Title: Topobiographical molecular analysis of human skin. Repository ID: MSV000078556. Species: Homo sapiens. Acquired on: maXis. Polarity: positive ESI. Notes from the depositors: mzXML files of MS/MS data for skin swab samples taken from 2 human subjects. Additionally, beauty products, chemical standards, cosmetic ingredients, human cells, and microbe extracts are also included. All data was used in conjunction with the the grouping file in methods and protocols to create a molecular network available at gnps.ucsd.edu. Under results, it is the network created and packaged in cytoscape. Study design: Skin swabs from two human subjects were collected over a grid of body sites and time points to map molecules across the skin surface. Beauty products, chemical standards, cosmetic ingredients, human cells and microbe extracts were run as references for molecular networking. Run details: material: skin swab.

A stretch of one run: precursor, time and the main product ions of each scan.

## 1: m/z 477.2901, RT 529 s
minor, up to 20%: [175.0125, 177.0230, 317.1685, 337.1113, 355.1580, 475.3728]
major, over 20%: [176.0159, 196.9936, 337.1513, 338.1541]

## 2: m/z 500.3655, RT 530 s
minor, up to 20%: [107.0871, 176.0165, 177.0176, 261.1076, 316.1705, 455.3232, 456.3329, 500.3696]
major, over 20%: [175.0132, 315.1676]

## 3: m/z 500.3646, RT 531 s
minor, up to 20%: [157.0001, 176.0169, 177.0176, 193.0246, 316.1708, 455.3270, 456.3300, 498.3984]
major, over 20%: [175.0137, 315.1680]

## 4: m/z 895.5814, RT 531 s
minor, up to 20%: [196.9947, 283.2543, 315.1649, 337.1563, 455.3247]
major, over 20%: [175.0140, 441.2950, 442.3004, 477.3089, 478.3096]

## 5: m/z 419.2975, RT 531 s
minor, up to 20%: [111.0434, 121.0240, 129.0528, 147.0619, 150.0228, 255.1934, 293.1630, 337.1038]
major, over 20%: [127.1448, 149.0220]

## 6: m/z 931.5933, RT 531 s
minor, up to 20%: [176.0172, 196.9954, 315.1706, 337.1524, 455.3246, 456.3295, 479.3156]
major, over 20%: [175.0140, 477.3073, 478.3104]

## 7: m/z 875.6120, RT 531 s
minor, up to 20%: [175.0140, 196.9960, 337.1520, 419.3088, 423.3269, 455.3215, 478.3116]
major, over 20%: [421.3260, 422.3277, 477.3061]

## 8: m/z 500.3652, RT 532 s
minor, up to 20%: [141.1638, 176.0163, 178.0893, 193.0244, 316.1741, 455.3257, 456.3327, 461.3217]
major, over 20%: [175.0140, 315.1699]

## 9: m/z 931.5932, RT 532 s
minor, up to 20%: [175.0131, 196.9973, 315.1716, 337.1523, 455.3247, 456.3299, 479.3083, 518.3358]
major, over 20%: [477.3081, 478.3101]

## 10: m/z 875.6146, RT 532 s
minor, up to 20%: [175.0157, 196.9941, 337.1544, 423.3309, 455.3285, 456.3273, 478.3109]
major, over 20%: [421.3271, 422.3292, 477.3083]

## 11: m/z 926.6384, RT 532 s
minor, up to 20%: [176.0178, 193.0258, 471.3344, 478.3080, 909.6496]
major, over 20%: [175.0139, 315.1700, 455.3264, 456.3282, 477.3073]

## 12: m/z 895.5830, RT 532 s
minor, up to 20%: [175.0139, 315.1653, 443.3012, 455.3237, 456.3263, 457.3374]
major, over 20%: [441.2950, 442.2987, 477.3067, 478.3090]

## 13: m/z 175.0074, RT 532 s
major, over 20%: [157.0022]

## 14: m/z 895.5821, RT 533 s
minor, up to 20%: [175.0150, 283.2613, 315.1635, 337.1518, 443.3015, 455.3230, 478.3110]
major, over 20%: [441.2954, 442.2989, 477.3083]

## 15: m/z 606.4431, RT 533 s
minor, up to 20%: [175.1312]
major, over 20%: [115.1101, 117.0890, 173.1490, 328.2587, 495.2928, 597.9520, 598.4542, 598.9554, 600.4319]

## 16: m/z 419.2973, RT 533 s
minor, up to 20%: [129.0554, 150.0244, 167.0298, 255.1881, 256.2000, 276.1708, 283.2564, 293.1705]
major, over 20%: [127.1465, 149.0218]

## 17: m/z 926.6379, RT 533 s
minor, up to 20%: [176.0172, 193.0263, 316.1734, 337.1530, 478.3138]
major, over 20%: [175.0137, 315.1702, 455.3260, 456.3286, 477.3087]

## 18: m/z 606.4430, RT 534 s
minor, up to 20%: [599.4554]
major, over 20%: [115.1105, 173.1513, 231.1915, 495.2899, 597.9560, 598.4544, 598.9575, 600.4297, 600.9321]

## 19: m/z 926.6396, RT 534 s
minor, up to 20%: [176.0186, 193.0249, 316.1741, 457.3362, 478.3130]
major, over 20%: [175.0136, 315.1707, 455.3271, 456.3300, 477.3089]

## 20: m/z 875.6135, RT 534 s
minor, up to 20%: [149.0210, 175.0137, 196.9948, 419.3139, 422.3305, 423.3318, 456.3285, 478.3124]
major, over 20%: [421.3275, 477.3088]

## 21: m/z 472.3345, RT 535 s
minor, up to 20%: [176.0165, 177.0178, 193.0247, 316.1718, 455.3282, 456.3313]
major, over 20%: [175.0140, 315.1697]

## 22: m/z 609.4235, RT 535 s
minor, up to 20%: [115.1108, 598.9564]
major, over 20%: [117.0885, 173.1510, 597.9523, 598.4548, 606.4684, 606.9695, 607.4149, 607.4680]

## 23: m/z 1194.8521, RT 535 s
major, over 20%: [97.0982, 101.0599, 115.1100, 173.1509, 232.1972, 304.2015, 339.3234, 444.3358, 653.3825, 741.5029]

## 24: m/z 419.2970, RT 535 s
minor, up to 20%: [121.0277, 127.1459, 129.0547, 130.0566, 150.0243, 151.0264, 255.1923, 275.1589, 293.1703]
major, over 20%: [149.0219]

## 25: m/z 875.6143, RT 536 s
minor, up to 20%: [175.0132, 337.1060, 337.1496, 419.3141, 423.3359, 456.3273, 478.3108]
major, over 20%: [421.3271, 422.3293, 477.3091]

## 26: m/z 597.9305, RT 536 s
major, over 20%: [115.1098, 141.1113, 173.1507, 175.1299, 225.0741, 233.1724, 269.7162, 289.2328, 298.7402, 327.2483]

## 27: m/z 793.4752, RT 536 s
minor, up to 20%: [313.2328, 314.2360, 339.1089, 365.1348, 481.2715, 535.3192, 569.2512, 681.3839]
major, over 20%: [337.1023, 338.1053]

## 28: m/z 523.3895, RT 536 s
minor, up to 20%: [98.9860, 244.0998, 245.0985, 384.2591, 385.2610, 479.3130, 521.2119]
major, over 20%: [145.1212, 243.0960, 383.2519]

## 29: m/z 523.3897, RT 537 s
minor, up to 20%: [98.9823, 124.9968, 244.1023, 295.2048, 441.3007, 521.2165]
major, over 20%: [145.1188, 243.0965, 383.2527, 384.2557]

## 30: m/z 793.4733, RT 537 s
minor, up to 20%: [335.2231, 339.1064, 365.1369, 369.1437, 481.2764, 535.3318, 790.6599, 790.6930]
major, over 20%: [337.1022, 338.1053]

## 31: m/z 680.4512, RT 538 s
minor, up to 20%: [328.0837, 665.4568]
major, over 20%: [261.1077, 327.0764, 365.1341, 383.1396, 439.2012, 495.2658, 663.4523, 664.4569]

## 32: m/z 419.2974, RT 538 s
minor, up to 20%: [121.0266, 127.1466, 150.0251, 167.0315, 171.1376, 255.1890, 256.1989, 399.3513, 417.1823]
major, over 20%: [149.0220]

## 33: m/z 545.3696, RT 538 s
major, over 20%: [120.9651, 185.1121, 231.2076, 247.0416, 253.2137, 265.0803, 274.2566, 389.3641, 405.2321, 507.4212]

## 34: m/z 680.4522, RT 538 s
minor, up to 20%: [261.1069, 337.1024, 495.2646, 607.3900]
major, over 20%: [327.0764, 365.1354, 383.1391, 439.2002, 663.4520, 664.4559]

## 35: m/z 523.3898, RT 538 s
minor, up to 20%: [90.0623, 124.9988, 146.1208, 384.2574, 490.3495, 521.3802]
major, over 20%: [145.1202, 243.0960, 383.2547, 521.2099]

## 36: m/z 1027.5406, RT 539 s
minor, up to 20%: [177.0881, 243.0909, 367.1416, 368.1452, 577.3638, 663.4443, 685.4329, 686.4397]
major, over 20%: [365.1348, 366.1371]

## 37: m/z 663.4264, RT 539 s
minor, up to 20%: [497.2814]
major, over 20%: [251.0428, 327.0761, 328.0801, 383.1400, 384.1422, 439.2014, 495.2654, 607.3875, 608.3888]

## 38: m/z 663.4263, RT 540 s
minor, up to 20%: [551.3309]
major, over 20%: [251.0461, 327.0753, 328.0761, 383.1390, 384.1425, 439.2008, 496.2737, 607.3908, 608.3898]

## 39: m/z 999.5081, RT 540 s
minor, up to 20%: [185.1137, 265.0782, 339.1087, 405.2324, 545.3892, 577.3636, 685.4352, 686.4395]
major, over 20%: [337.1020, 338.1069]

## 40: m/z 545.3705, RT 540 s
major, over 20%: [109.0990, 149.1310, 185.1126, 253.2102, 256.2280, 265.0770, 299.2662, 337.1008, 405.2394, 483.3474]

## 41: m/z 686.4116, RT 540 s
major, over 20%: [206.1425, 233.0754, 267.1544, 364.2148, 365.1341, 385.1484, 635.5106, 665.4484, 666.4457, 666.4584]

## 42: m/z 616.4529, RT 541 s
major, over 20%: [129.0540, 201.1113, 255.1943, 327.2512, 329.1566, 455.2966, 473.3109, 474.3062, 599.4509, 600.4512]

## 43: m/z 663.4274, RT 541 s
minor, up to 20%: [328.0797, 608.3860]
major, over 20%: [251.0445, 327.0761, 365.1334, 383.1405, 384.1382, 439.1995, 495.2657, 607.3915]

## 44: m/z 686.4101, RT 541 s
major, over 20%: [109.0651, 219.0821, 237.9613, 267.1487, 295.2697, 328.0760, 498.2789, 621.4323, 665.4512, 666.4586]

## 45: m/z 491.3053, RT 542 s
major, over 20%: [175.0130, 279.2360, 321.1136, 330.7507, 336.1309, 337.1548, 338.1533, 351.1657, 432.8455, 489.3998]

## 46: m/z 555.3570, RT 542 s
minor, up to 20%: [135.0017, 141.1109, 155.0636, 155.1007, 177.1253, 177.1571, 178.0907, 249.1749]
major, over 20%: [105.0325, 177.0905]

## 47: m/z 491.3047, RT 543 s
major, over 20%: [111.0445, 175.0137, 176.0186, 193.0195, 196.9933, 265.2523, 337.1006, 351.1725, 476.4320, 489.3858]

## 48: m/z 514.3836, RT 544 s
minor, up to 20%: [105.0336, 256.1272]
major, over 20%: [175.0141, 176.0178, 177.0917, 181.0472, 199.0589, 255.1196, 315.1692, 329.1893]

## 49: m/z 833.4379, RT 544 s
minor, up to 20%: [171.0968, 327.7559, 367.1454, 441.2999, 469.3417, 519.3658, 520.3658, 652.5925]
major, over 20%: [365.1338, 366.1378]

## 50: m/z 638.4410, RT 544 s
minor, up to 20%: [115.1094, 185.1115, 628.4750, 629.9477]
major, over 20%: [173.1519, 626.9766, 627.4742, 635.4872, 635.9881, 636.4915]

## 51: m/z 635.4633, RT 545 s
major, over 20%: [115.1092, 117.0898, 173.1517, 233.1754, 269.7195, 337.1042, 626.9749, 627.4766, 627.9747, 629.4442]

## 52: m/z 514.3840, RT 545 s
minor, up to 20%: [109.0660, 176.0202, 177.0897, 182.0473]
major, over 20%: [175.0141, 181.0480, 199.0593, 255.1182, 315.1681, 469.3485]

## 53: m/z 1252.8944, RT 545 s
major, over 20%: [79.8899, 173.1507, 195.1301, 309.2787, 349.2804, 491.3257, 622.4335, 662.4094, 667.4695, 700.4717]

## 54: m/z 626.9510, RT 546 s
minor, up to 20%: [117.0858, 341.2646]
major, over 20%: [115.1096, 173.1514, 175.1304, 231.1946, 269.7190, 423.3546, 623.4425, 624.4430]

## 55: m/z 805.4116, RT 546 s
minor, up to 20%: [103.0383, 199.1470, 216.1028, 283.2599, 339.1124, 339.1773, 365.1322, 491.3189]
major, over 20%: [337.1036, 338.1050]

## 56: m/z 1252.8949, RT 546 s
major, over 20%: [115.1101, 116.1122, 117.0891, 173.1544, 211.0902, 273.1556, 289.2321, 366.1403, 622.4273, 685.4522]

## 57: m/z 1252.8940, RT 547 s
major, over 20%: [115.1096, 117.0888, 118.0958, 173.1494, 231.1901, 365.1240, 405.3219, 744.8484, 1236.9336, 1250.9382]

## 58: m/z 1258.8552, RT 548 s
minor, up to 20%: [206.9996, 234.0820, 338.3092, 365.1230]
major, over 20%: [603.8872, 621.4327, 1253.9448, 1254.9482, 1255.9363, 1256.9633]

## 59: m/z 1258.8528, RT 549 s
major, over 20%: [261.1398, 433.2250, 435.3463, 485.3650, 629.4432, 659.3573, 789.5031, 1253.9534, 1254.9684, 1255.9335]

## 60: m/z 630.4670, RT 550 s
major, over 20%: [173.1520, 231.1940, 233.1772, 255.1915, 283.2598, 289.2332, 341.2660, 487.3188, 613.4695, 614.4706]
